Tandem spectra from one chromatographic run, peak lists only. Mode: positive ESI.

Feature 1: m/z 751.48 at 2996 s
124.9997 29
184.0735 999
185.0772 109
647.4222 627

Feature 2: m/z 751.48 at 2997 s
184.0180 168
566.5826 31
647.4554 248
705.4460 999
733.6902 28

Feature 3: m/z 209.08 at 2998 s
149.0459 999
167.0173 470
190.1678 27
191.0847 830

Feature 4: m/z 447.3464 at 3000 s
99.1345 199
141.1269 790
149.0133 118
289.1265 999
307.2047 337
429.4789 24
430.4818 26
431.1356 305

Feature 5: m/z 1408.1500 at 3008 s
685.6544 29
686.6219 28
703.6788 854
704.6180 999
705.5737 244
717.6776 40
718.6484 36
886.6665 490
887.6677 753
888.6832 222

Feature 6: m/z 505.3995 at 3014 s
107.0733 31
187.0985 40
209.1965 41
277.3059 33
295.2666 29
333.3473 45
377.4243 30
379.4583 43
419.5147 29
421.2227 37
431.3948 76
445.4500 79
447.4085 66
449.5049 106
477.4799 39
487.4346 999
488.4108 158
497.0189 45

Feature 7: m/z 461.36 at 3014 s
99.1180 466
113.1189 103
149.0664 195
155.2049 735
167.0759 32
195.1624 43
289.1438 999
303.1180 935
307.2715 353
321.2962 324
443.4877 74
444.6742 27
445.3103 20

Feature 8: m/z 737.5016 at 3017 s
138.9076 31
165.1595 33
184.0736 999
185.0774 130
215.1388 33
275.3297 34
304.3481 36
460.1777 37
492.8059 43
541.3963 39
549.3085 69
552.5128 101
605.3730 152
651.8401 37
661.4351 88
666.6722 36
709.0052 34
719.5676 46

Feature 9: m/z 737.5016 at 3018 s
184.1425 266
185.1529 35
483.4916 28
551.3941 124
552.6592 999
613.3403 26
625.5118 111
639.5643 34
650.3718 40
661.6849 33
678.6448 105
679.4807 691
681.4900 65
718.8577 41
719.7329 40
720.6239 24
727.6082 52
728.4890 56

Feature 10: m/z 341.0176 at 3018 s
95.0857 14
109.1013 10
324.9869 210
326.9659 11
341.0183 999

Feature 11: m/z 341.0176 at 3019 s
95.1302 38
109.0634 114
121.1000 27
123.1502 108
125.1534 39
137.1408 61
151.0390 43
241.8448 27
249.3019 52
267.2590 106
281.2404 85
299.3240 65
305.3291 36
322.3728 115
323.3193 184
324.9594 999
326.0128 466
327.0146 72

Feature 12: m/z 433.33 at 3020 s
85.0781 425
99.0946 186
127.0801 785
141.0739 775
149.0175 438
275.0574 999
289.1149 813
293.2243 384
307.2285 319
335.3195 45
342.9950 87
344.1162 93
345.0508 232
363.2112 95
375.3870 70
377.4498 84
415.4151 395
416.3211 49

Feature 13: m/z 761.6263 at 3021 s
184.0443 999
185.1306 155
483.4863 224
523.3947 112
575.6902 99
576.5883 995
578.5303 61
620.6839 187
621.5891 219
649.4955 62
701.5370 95
702.5932 209
703.6725 361
718.8442 64
726.6516 84
731.6898 62
743.7292 279
744.6523 192

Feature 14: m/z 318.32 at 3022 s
69.0981 62
95.1168 40
97.0714 95
99.1245 164
101.0944 77
109.1390 76
111.1496 115
123.1123 42
127.0966 55
157.0214 177
169.1561 93
171.1943 58
187.1818 55
213.1826 98
227.0888 47
243.0558 55
300.0480 270
301.2513 999

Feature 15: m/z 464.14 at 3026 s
127.0725 202
143.9629 64
149.0454 292
180.7787 70
239.1980 557
240.0877 72
240.2027 76
341.0172 96
343.0154 647
350.6678 89
351.3234 999
352.3268 335
360.0291 80
361.0252 677
421.1224 88
422.8230 71

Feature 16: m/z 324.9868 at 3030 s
141.1137 54
184.2000 55
199.2371 109
203.2230 71
227.1772 59
256.0856 54
264.2859 71
267.3191 261
269.2632 163
279.3032 183
280.3090 149
283.3353 96
291.3649 56
293.2509 102
295.2099 50
306.3528 168
307.2829 999
308.3260 59

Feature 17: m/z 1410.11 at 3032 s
685.6348 28
703.6434 745
704.6387 385
705.8097 141
706.6216 933
707.5848 384
717.6567 34
718.6653 23
720.6167 106
721.7074 39
809.7247 21
886.7377 29
887.7426 56
888.9658 156
889.7173 999
890.6360 567

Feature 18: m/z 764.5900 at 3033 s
184.0798 213
577.5374 50
578.6901 75
579.6093 999
623.5485 295
706.6344 886
746.5341 24

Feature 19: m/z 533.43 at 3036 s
123.1038 31
151.1354 25
193.1585 23
349.3744 22
473.4222 28
477.3718 134
487.6907 59
497.4723 99
503.5732 21
505.4788 33
515.5530 999
516.5499 85
525.0634 28

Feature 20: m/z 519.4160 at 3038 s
149.1063 30
151.1913 42
167.1587 22
235.2221 39
336.3090 21
337.3287 44
351.2885 43
403.2990 23
443.4801 29
450.0380 37
459.6786 45
461.5020 63
463.3380 183
473.5218 64
483.6668 122
501.5296 999
502.3918 84
510.4805 31

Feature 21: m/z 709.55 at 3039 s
124.9995 27
184.0734 999
185.0770 385
186.0777 303
187.0811 41

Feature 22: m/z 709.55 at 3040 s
184.0788 999
185.0335 364
186.0234 209
187.0601 35

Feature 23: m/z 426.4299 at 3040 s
95.0853 37
97.1011 27
116.0703 27
146.0817 40
266.2830 44
326.3781 50
356.3774 24
366.4081 26
378.4082 53
384.3842 999
396.4195 458
408.4200 812
426.4311 146

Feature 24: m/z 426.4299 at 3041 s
146.0845 45
272.2511 30
325.3383 27
366.4413 25
370.3659 24
384.4467 586
385.3321 21
398.4913 39
409.4445 999

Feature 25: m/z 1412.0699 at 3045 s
703.7362 60
704.7422 112
705.9495 139
706.6714 999
707.6106 143
708.6332 98
720.6746 134
889.6964 135
890.7588 157
891.7328 148
892.7159 31
1353.1515 23

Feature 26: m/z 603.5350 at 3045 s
93.0697 283
95.0854 999
97.1010 492
107.0854 250
109.1012 646
111.1168 195
121.1012 624
123.1169 218
135.1170 535
137.1326 91
149.1326 242
151.1485 72
153.1278 61
163.1482 114
165.1644 63
247.2420 95
265.2526 121
603.5361 106

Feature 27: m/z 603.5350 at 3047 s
135.0959 87
149.0808 83
151.1517 41
163.2087 69
177.1224 37
247.2038 208
248.0788 33
265.2231 999
303.3558 49
321.2431 218
323.3372 40
339.3824 59
341.3303 71
529.5992 202
545.5466 47
547.3910 102
567.5994 32
585.5605 251

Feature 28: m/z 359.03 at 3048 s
80.9584 138
109.1096 188
135.1582 248
139.0826 130
184.1489 424
190.1673 137
233.2174 999
235.2423 169
247.1658 150
271.2057 354
275.0382 338
282.2881 214
286.2474 125
302.1793 509
303.1572 497
313.1753 130
341.3463 919
342.4229 315

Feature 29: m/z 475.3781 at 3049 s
95.0853 23
97.1004 26
107.0857 20
109.1013 43
121.1014 21
123.1167 44
149.0235 999
167.0337 38
363.1728 85
419.2342 381

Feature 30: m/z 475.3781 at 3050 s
85.0901 400
99.0857 479
141.0966 664
149.0706 159
155.1342 334
167.0672 74
169.1593 294
289.1058 700
303.0929 523
307.1814 520
316.3507 65
317.2020 533
321.1740 350
335.2441 356
363.3206 111
417.4714 71
419.2665 999
457.5361 309

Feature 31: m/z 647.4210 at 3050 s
479.2347 69
535.2974 537
591.3602 951
647.4224 999

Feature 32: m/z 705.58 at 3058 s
184.0735 999
185.0771 259
186.0778 112

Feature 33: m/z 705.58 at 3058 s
184.0406 999
185.0867 251
186.0482 105
687.6598 128

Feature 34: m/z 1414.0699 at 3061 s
706.5952 922
707.5734 999
708.5710 230
720.5947 125
721.6090 142
722.5955 37
889.7351 44
890.7147 77
891.6505 39
892.6709 23
1353.9640 36

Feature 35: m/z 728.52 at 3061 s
95.0854 26
146.9820 999
184.0736 125
211.2059 32
239.2373 25
413.2070 31
441.2377 52
523.4725 541
543.4947 26
544.4974 54
545.4534 480
669.4444 128
728.5191 39

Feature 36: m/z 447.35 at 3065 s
141.1736 758
149.0319 99
289.1483 845
307.2161 346
343.1460 29
429.4594 20
431.1695 999
431.8653 36

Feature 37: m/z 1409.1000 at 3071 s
685.6112 28
703.6349 802
704.6545 227
705.6683 171
706.5836 893
717.6499 36
720.5494 105
886.7051 74
887.7445 150
888.8768 225
889.6869 999

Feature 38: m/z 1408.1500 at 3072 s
685.5948 32
686.5984 38
703.6045 703
704.6040 999
705.5779 331
717.6442 34
718.5887 36
886.7025 448
887.6837 693
888.7476 253

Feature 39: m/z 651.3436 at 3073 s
295.2874 839
322.0116 406
371.0399 27
594.5001 23
595.4544 64
632.5708 56
634.2349 999

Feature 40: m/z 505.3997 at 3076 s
123.1509 101
139.1396 37
151.1968 58
173.0202 33
289.2917 47
379.2747 35
417.4019 32
435.4868 41
447.4457 79
449.4171 132
451.4851 44
459.3656 83
461.3363 49
463.1982 37
486.5489 76
487.5826 999
488.4995 363
497.2997 49

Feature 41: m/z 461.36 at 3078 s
97.0946 32
99.1040 313
141.1246 657
149.0812 241
155.1502 618
167.1221 50
177.2182 85
195.1416 405
219.2714 36
277.2726 30
289.0983 999
303.2506 891
307.2079 374
321.2698 408
339.3792 32
430.6927 31
445.1250 999
445.9063 59

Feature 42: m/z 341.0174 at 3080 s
95.1039 402
109.0855 350
113.1522 31
117.1563 34
137.1536 97
149.1221 40
165.1617 27
193.1942 49
203.2600 35
257.2639 30
283.3438 57
285.3326 627
296.1499 27
322.3322 89
323.3312 236
324.9863 999
326.0979 394
327.0180 54

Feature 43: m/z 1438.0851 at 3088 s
98.9840 46
124.9999 107
184.0735 999
185.0770 100

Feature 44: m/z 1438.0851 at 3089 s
706.5856 905
707.5795 43
720.5940 118
730.6323 20
732.5985 999
733.5918 44
746.5810 135
889.6340 54
915.6488 60
916.6998 21
1379.0219 49

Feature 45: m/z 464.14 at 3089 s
97.1003 32
100.0073 24
171.1348 23
175.8954 28
239.0817 161
251.0816 659
252.0849 88
343.0167 87
350.1991 723
351.2061 999
352.2097 234
361.0279 68
416.9330 26

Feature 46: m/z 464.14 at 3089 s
350.1873 70
351.2979 113
352.2241 29
445.5204 70
447.0580 999

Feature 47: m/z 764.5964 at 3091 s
184.0579 272
526.4750 24
577.6593 34
578.6629 44
579.6176 676
623.6179 999
706.6529 370

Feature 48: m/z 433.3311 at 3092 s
85.1074 569
123.0155 49
127.0859 814
141.0995 954
149.0342 363
165.1634 38
166.9774 58
191.1821 53
275.0914 999
289.1424 959
293.2245 413
307.1962 335
335.3596 45
363.4081 46
375.4032 72
377.4593 94
415.4109 422
416.3137 48

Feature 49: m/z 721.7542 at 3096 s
125.0003 21
184.0735 999
185.0772 198
186.0780 75
189.0920 24
198.0891 257
199.0930 42
219.1743 48
245.1533 50
340.0013 23
340.3207 38
368.3876 44
623.5021 42

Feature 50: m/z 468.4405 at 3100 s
123.1169 37
311.2946 235
328.3213 198
368.3528 999
412.3792 36
468.4417 803

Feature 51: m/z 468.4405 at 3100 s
311.3159 145
328.3241 174
368.3841 999
369.3779 32
412.3655 73
450.4570 38

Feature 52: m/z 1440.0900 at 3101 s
706.6614 823
707.6412 839
708.6163 160
720.6707 103
721.6573 122
722.7733 28
732.6655 759
733.6682 999
734.6731 214
746.6584 106
747.6866 128
748.7779 37
889.7776 46
890.7378 63
915.7859 42
916.7946 63
1380.0647 72
1381.2192 30

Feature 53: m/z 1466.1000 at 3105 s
732.6909 612
733.6643 999
734.6362 591
746.7148 89
747.7360 140
748.7183 70
916.6971 65
917.8030 35
1407.2224 49

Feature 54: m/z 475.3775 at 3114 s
99.1195 583
113.1425 347
141.1566 917
148.9987 248
169.1478 595
289.1176 999
303.2044 547
307.2642 606
317.2405 651
321.2619 351
335.2419 355
349.4107 72
363.2385 139
391.4189 75
417.3771 101
418.3989 90
419.2806 928
457.4881 774

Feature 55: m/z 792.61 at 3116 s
184.0564 66
605.6231 139
606.6656 187
607.6158 999
651.6769 70
707.6547 23
733.6261 86
734.6487 209

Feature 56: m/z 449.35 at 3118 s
86.1039 157
99.1219 233
100.0944 111
123.1034 90
141.1425 840
142.1398 662
143.1146 179
149.0452 103
151.1407 96
289.0477 257
290.1528 759
291.1511 848
308.1798 257
309.2165 366
373.3604 89
391.3680 160
413.4264 209
431.4596 999

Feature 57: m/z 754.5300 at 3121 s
146.9821 747
184.0737 344
549.4882 438
571.4705 999
695.4627 741
754.5366 484

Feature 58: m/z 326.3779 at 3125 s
68.9601 83
71.0997 999
113.1121 194
141.1077 59
178.9102 28
181.2060 36
201.2404 71
209.1113 41
271.1751 72
279.8311 110
293.2833 43
294.2341 117
307.3466 50
309.2990 231

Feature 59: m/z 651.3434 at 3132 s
277.3051 120
295.3228 958
322.0314 428
371.0512 31
595.5244 22
632.4875 39
634.2731 999

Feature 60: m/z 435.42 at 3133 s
95.0854 559
97.1011 472
109.1012 864
111.1168 422
113.0598 221
123.1169 826
137.1327 999
141.0911 271
151.1484 508
165.1277 271
165.1641 368
179.1434 225
179.1799 342
183.1382 729
207.1745 267
221.1905 216
417.4099 593
435.4177 942

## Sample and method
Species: Homo sapiens
MS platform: LTQ Orbitrap Velos
Preparation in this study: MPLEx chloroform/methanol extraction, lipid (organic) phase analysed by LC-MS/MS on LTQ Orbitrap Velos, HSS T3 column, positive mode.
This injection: treatment: mock infection; extract: MPLEx chloroform phase (lipids); method: lipidomics, positive mode, HSS T3 column, LTQ Orbitrap Velos; time: 36 h; material: primary human microvascular endothelial cells
Data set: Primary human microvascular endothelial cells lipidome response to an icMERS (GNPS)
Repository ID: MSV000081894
